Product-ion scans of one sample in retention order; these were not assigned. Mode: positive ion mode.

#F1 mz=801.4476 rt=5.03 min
70.0649:9 169.1313:84 170.1345:10 183.1467:34 197.1259:21 211.1416:31 241.0805:6 245.1832:6 310.2094:9 338.1309:72 339.1334:13 342.2352:65 343.2387:17 367.2297:7 409.2041:65 410.2082:17 437.1986:100 438.2007:27 439.2047:5 461.2644:8 510.7977:6 522.2864:7 550.2816:31 551.2864:10 583.3527:8 583.8537:7 607.3027:15 608.3043:5 630.8339:7 631.3350:5 681.4108:18 681.9130:14 682.4171:6 683.3922:7 711.3866:10 799.4753:12

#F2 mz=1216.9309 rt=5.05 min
169.1321:30 211.1425:31 231.1664:30 441.3028:82 730.9438:100 731.4484:66 731.9490:36 742.4410:30 786.9666:43 787.4732:33 870.4796:37 870.8154:39 871.1489:30 919.5033:39 919.8386:53 920.1751:34 957.1979:39 957.5326:59 957.8658:58 958.2001:37 994.8979:30 995.2249:62 995.5624:66 995.8964:33 1049.5895:39 1092.2693:37 1094.6636:49 1095.6589:32 1134.9458:60 1135.2820:95 1135.6174:94 1135.9503:75 1136.2787:32 1151.6808:75 1152.6890:50 1216.9338:61

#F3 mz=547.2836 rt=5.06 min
70.0639:53 84.0436:34 86.0959:35 120.0790:32 167.0786:52 169.1316:100 183.1460:34 195.0765:37 197.1243:37 213.0859:32 241.0820:37 338.1266:38 342.8360:36 352.1713:36 358.1902:39 384.8567:30 409.2013:29 424.2102:100 424.8760:29 457.7253:37 467.2532:70 478.2291:38 507.2643:46 515.7780:30 537.2681:60 537.7728:28

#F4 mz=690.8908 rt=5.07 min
86.0972:11 136.0741:100 137.0770:10 171.1464:7 193.0944:6 199.1398:6 217.1307:5 221.0901:5 249.1568:61 250.1617:8 277.1522:28 278.1559:7 288.2009:7 334.1727:26 335.1761:5 371.1891:5 401.2827:6 469.2388:7 514.3649:6 642.4221:9 643.4271:4 690.8901:7

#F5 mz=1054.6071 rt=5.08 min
136.0739:20 181.0958:8 183.1474:6 199.1778:19 211.1417:8 227.1726:30 231.1675:7 258.1046:14 292.1262:31 324.2243:7 390.2362:17 405.2103:9 407.2622:8 421.1679:27 422.1716:6 441.3035:28 442.3046:8 518.2916:21 519.2881:8 534.2507:14 619.3407:10 647.3331:55 648.3367:20 730.9460:9 731.4452:8 843.4545:12 939.0264:9 939.5315:10 940.0303:7 941.0263:7 941.5287:6 956.5367:12 957.5389:7 995.5703:7 996.0691:8 1054.6094:100

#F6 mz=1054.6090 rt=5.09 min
136.0737:22 181.0946:8 183.1481:9 199.1792:18 211.1414:10 227.1722:33 231.1676:9 244.1269:11 258.1054:13 292.1257:33 324.2250:6 341.1763:7 390.2346:14 405.2111:7 407.2610:9 421.1676:30 441.3040:30 442.3063:8 518.2924:26 519.2917:6 534.2510:17 619.3378:13 647.3353:63 648.3406:19 730.9413:8 731.4465:8 843.4526:11 939.0321:12 939.5254:10 941.0273:8 956.5338:13 957.5389:9 995.5705:10 996.0734:7 996.5694:7 1054.6107:100

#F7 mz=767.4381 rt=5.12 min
70.0649:8 120.0789:9 166.0842:11 199.1057:33 200.1093:6 217.1308:14 227.0997:100 228.1051:10 245.1233:8 265.1539:28 266.1552:5 298.1723:11 326.1675:40 327.1701:8 383.2743:5 448.7873:15 449.2917:12 471.2220:11 473.2355:5 491.2452:46 492.2479:17 493.2527:5 508.3245:4 522.3220:5 542.2876:5 570.8492:5 583.3198:4 629.4125:8 635.3647:9 635.8634:6 684.8999:5 700.4691:6 728.4764:16 729.4681:10 735.3492:8 736.3676:5

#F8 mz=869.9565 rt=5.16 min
86.0961:3 169.1326:4 183.1472:3 185.1624:1 187.1389:2 197.1308:1 323.1707:1 338.1302:2 409.2058:4 437.1961:5 438.2037:2 588.3284:3 592.9521:2 593.2858:3 733.8834:2 734.3798:2 741.3903:2 742.9247:2 747.8760:2 749.9181:2 750.4138:2 811.9292:1 820.4216:4 820.9240:3 853.9556:5 854.4546:4 854.9520:4 860.9527:1 861.4323:4 861.9386:4 862.4579:2 862.9586:25 863.4627:17 863.9650:5 864.4801:3 869.9551:100

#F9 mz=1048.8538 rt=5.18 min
86.0960:40 120.0785:44 136.0743:96 169.1322:100 183.1473:37 185.1625:44 197.1252:65 211.1420:26 213.1579:36 231.1679:88 258.1077:54 292.1272:49 310.2097:79 354.2083:26 367.2302:27 409.2754:30 421.1660:49 441.3037:71 646.3746:38 646.7113:35 647.0496:24 695.7299:27 730.9431:69 731.4487:83 731.9537:36 733.0950:27 733.4305:23 771.1219:28 825.4731:28 910.8441:33 911.1757:43 911.5086:39 969.0607:27 969.5585:36 1042.5985:37 1043.0939:42

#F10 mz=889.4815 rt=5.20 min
166.0841:8 199.1052:26 217.1310:14 227.0999:94 228.1037:11 244.0927:5 245.1259:13 265.1524:23 298.1723:13 326.1688:67 327.1714:13 471.2190:23 472.2257:6 473.2350:10 491.2461:100 492.2488:28 493.2495:6 521.8018:10 542.2573:10 570.2917:11 570.3172:10 570.8300:6 638.3101:6 641.3247:8 643.8593:5 735.3641:34 736.3691:15 756.9075:12 757.4099:9 757.9128:6 806.4034:21 806.9435:9 807.4061:12 872.4896:10 873.4916:6 889.4811:9

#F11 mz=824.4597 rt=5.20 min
70.0650:11 86.0973:8 120.0821:7 129.1014:11 136.0751:12 197.1264:11 199.1053:29 217.1294:19 227.0996:100 228.1063:16 245.1248:21 265.1532:26 266.1540:7 298.1720:7 326.1688:71 327.1732:11 344.1785:10 425.2450:9 457.2803:13 471.2245:12 472.2200:9 491.2458:71 492.2456:22 497.3156:13 505.8119:13 542.2590:10 542.2869:11 570.2891:12 715.4610:8 735.3647:22 741.9179:12 742.4256:9 743.4564:10 744.4619:8 806.4050:15 814.5094:8

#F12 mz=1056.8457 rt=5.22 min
86.0958:45 120.0790:53 136.0743:92 169.1313:100 183.1475:27 185.1627:52 197.1262:92 211.1423:34 213.1569:65 231.1681:96 258.1051:49 292.1267:48 310.2092:92 367.2306:24 405.2138:27 409.2789:33 421.1681:58 441.3035:78 615.8666:32 616.3683:28 657.0321:29 657.3697:27 730.9453:99 731.4489:72 731.9492:35 743.7504:31 744.0837:39 781.4353:29 781.7768:30 782.1147:25 921.4982:44 921.8309:52 922.1659:48 922.5098:30 985.0441:34 985.5436:31

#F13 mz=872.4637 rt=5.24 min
120.0816:5 171.1464:7 197.1266:4 199.1423:8 217.1312:7 245.1114:100 246.1142:13 326.1677:8 392.1775:6 471.2219:5 473.2346:5 489.2319:17 490.2372:6 508.2730:5 560.2639:7 570.2804:5

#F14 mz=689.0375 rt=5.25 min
86.0957:7 101.0703:4 127.0840:7 136.0739:23 142.0850:11 169.0961:5 187.1054:100 188.1090:11 215.1009:11 253.1640:4 271.1745:6 288.2010:10 303.1518:5 359.6967:7 401.2839:14 402.2004:5 453.2057:4 469.7371:11 470.2356:15 483.7341:6 484.2382:5 514.3667:13 604.7997:5 617.3367:14 617.6725:15 618.0084:11 642.4246:19 643.4252:7

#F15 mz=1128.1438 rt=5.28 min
136.0742:5 233.1621:14 258.1054:7 261.1569:41 262.1605:8 292.1259:10 374.2400:39 375.2432:9 405.2087:10 421.1681:12 441.3032:25 442.3058:7 509.3077:8 534.2510:8 537.3021:12 665.3591:15 666.3605:7 681.3176:7 730.9462:5 766.4056:7 794.4009:40 795.4047:17 898.5420:6 941.5277:5 990.5195:6 1012.5630:7 1013.0638:8 1013.5654:5 1069.1027:6 1069.6052:7 1070.1052:5 1094.6605:8 1095.6636:5 1103.6025:7 1104.6045:6 1128.1437:100

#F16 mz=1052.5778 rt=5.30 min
199.1064:8 217.1316:6 227.1000:42 228.1037:5 245.1259:9 265.1522:9 298.1730:6 326.1680:41 327.1727:7 471.2215:17 472.2235:6 473.2328:6 491.2462:100 492.2477:25 493.2506:5 542.2577:9 550.3116:4 570.2875:17 571.2921:5 599.8457:6 638.3129:6 641.3226:9 649.3766:6 649.8799:4 684.8967:7 685.4001:5 735.3649:65 736.3681:29 737.3694:6 806.4026:43 807.4051:18 808.4035:5 905.4670:5 969.5381:4 970.0382:6 1052.5774:11

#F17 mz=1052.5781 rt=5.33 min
199.1054:8 217.1313:9 227.1009:47 228.1046:5 245.1239:12 265.1527:10 298.1750:9 326.1681:49 327.1705:8 471.2205:19 472.2224:5 473.2385:5 491.2455:100 492.2488:30 493.2521:6 542.2562:7 550.3115:5 570.2882:19 571.2894:6 599.8435:4 600.3490:5 638.3142:5 641.3236:10 642.3226:6 649.3708:5 684.8981:7 685.3962:5 735.3652:62 736.3693:28 737.3650:8 806.4034:37 807.4028:19 808.4036:7 905.4655:5 970.0411:5 1052.5723:7

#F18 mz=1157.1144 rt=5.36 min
70.0651:9 183.1483:14 204.0803:8 211.1441:13 226.1168:12 278.1487:18 295.1613:10 296.1634:30 323.1681:35 367.2282:13 377.2083:14 392.1897:23 394.2084:12 395.1973:12 395.2245:24 396.2281:9 410.2040:23 441.3004:8 463.2600:10 491.2567:34 492.2604:13 509.2692:11 526.2672:33 533.3033:17 543.3151:12 604.3058:10 640.3630:100 641.3580:17 645.3375:13 673.3369:35 674.3332:16 731.4020:10 731.4443:10 840.4711:11 1104.5837:12 1104.9209:8

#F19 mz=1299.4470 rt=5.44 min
183.1447:10 199.1096:9 211.1424:8 227.0999:31 230.1089:8 263.1388:12 296.1908:13 312.1896:10 340.1826:30 342.1788:11 395.2599:8 440.2441:9 455.2589:14 472.2927:13 489.2360:100 490.2326:16 491.2303:9 523.2796:10 533.3006:10 541.2970:15 566.3281:8 583.3204:48 584.3204:21 585.3362:9 617.2838:9 682.3813:13 718.8779:10 731.4487:9 799.9074:12 800.4100:11 922.4959:10 977.5638:9 1071.5465:26 1072.5354:15 1106.0730:11 1106.5786:8

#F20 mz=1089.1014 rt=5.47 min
136.0739:18 169.1324:9 183.1476:8 197.1266:11 211.1449:12 212.1018:10 213.1588:8 226.1178:8 244.1642:40 281.1241:9 296.1949:33 340.1588:29 395.2616:12 440.2455:13 453.2428:21 523.2853:10 541.2921:22 542.3016:9 553.8158:9 566.3245:16 583.3158:11 613.3220:8 726.8930:100 727.3935:74 727.8994:41 728.4017:12 737.4224:8 836.4772:8 870.4594:11 926.4985:9 926.9959:12 927.4960:8 935.5497:23 936.5539:8 988.5468:17 989.5428:12

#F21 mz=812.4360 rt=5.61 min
70.0660:8 120.0788:11 136.0731:32 171.1477:12 183.1456:11 199.1051:5 199.1436:10 211.1420:9 217.1340:7 226.1147:6 226.1511:13 227.1032:6 231.1702:6 263.1374:100 264.1427:13 265.1464:6 270.1761:8 296.1551:11 310.2072:5 326.1674:10 367.2296:6 395.2250:10 426.1966:19 445.2477:6 471.2189:10 473.2339:6 526.2671:10 533.3052:6 573.8321:10 582.2910:5 622.3546:6 678.8900:9 679.3962:5 717.3699:5 728.9263:5 751.7327:7

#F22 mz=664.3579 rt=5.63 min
120.0791:30 166.0852:12 171.1472:13 199.1060:26 199.1422:14 201.1211:6 217.1316:17 218.1363:5 219.1467:4 227.0733:8 227.1006:55 228.1039:5 245.1269:17 247.1465:8 265.1502:5 270.1772:12 298.1753:7 326.1682:37 374.1698:8 445.2414:6 471.2209:14 472.2231:7 473.2388:8 486.3065:5 491.2468:11 494.2686:5 542.2546:8 542.2988:5 570.2914:13 571.2896:8 572.2932:6 621.9134:5 622.0234:100 623.0302:14 628.8588:5 641.3356:4

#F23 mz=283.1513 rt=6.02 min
115.0530:22 135.0425:31 143.0477:22 151.0978:4 159.0432:5 171.0429:23 173.0585:10 201.0530:100 202.0563:4

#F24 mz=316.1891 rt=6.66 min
86.0973:7 105.0317:5 112.0762:8 135.0426:100 136.0440:8 149.0569:7 168.1360:12 187.0754:6 189.0894:4 194.1533:8 316.1888:10

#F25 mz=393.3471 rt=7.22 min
307.3096:14 308.3128:6 393.3462:100

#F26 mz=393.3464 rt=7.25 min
297.4842:4 307.3094:22 308.3163:8 393.3452:100

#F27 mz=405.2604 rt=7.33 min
142.0602:2 155.0670:2 283.2602:10 284.2657:4 293.1381:4 333.1677:3 405.2598:100

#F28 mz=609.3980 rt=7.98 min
467.3745:4 609.3973:100

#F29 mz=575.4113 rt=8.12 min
291.2345:3 575.4116:100

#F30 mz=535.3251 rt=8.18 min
170.0520:2 532.3898:3 535.3259:100

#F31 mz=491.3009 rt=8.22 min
488.3676:3 491.2976:100

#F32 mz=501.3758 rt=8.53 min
501.3760:100

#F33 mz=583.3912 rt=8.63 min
558.0159:7 583.3931:100

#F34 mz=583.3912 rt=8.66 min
580.3492:4 583.3932:100

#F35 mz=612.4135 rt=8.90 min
612.4140:100

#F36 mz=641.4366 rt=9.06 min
233.1703:6 641.4377:100

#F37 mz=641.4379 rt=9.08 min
171.0188:3 641.4363:100

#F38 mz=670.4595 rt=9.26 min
622.0358:5 667.4137:7 670.4611:100

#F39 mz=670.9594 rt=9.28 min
667.4054:8 670.9588:100

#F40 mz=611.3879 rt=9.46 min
588.3866:5 611.3865:100

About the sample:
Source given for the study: food metagenome
MS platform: maXis
Material: food
Method: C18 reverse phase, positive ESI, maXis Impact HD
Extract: ethanol-water
Data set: GFOP - Food - Plate1-26;28
Tags: Food, Global FoodOmics, GFOP, Beverage
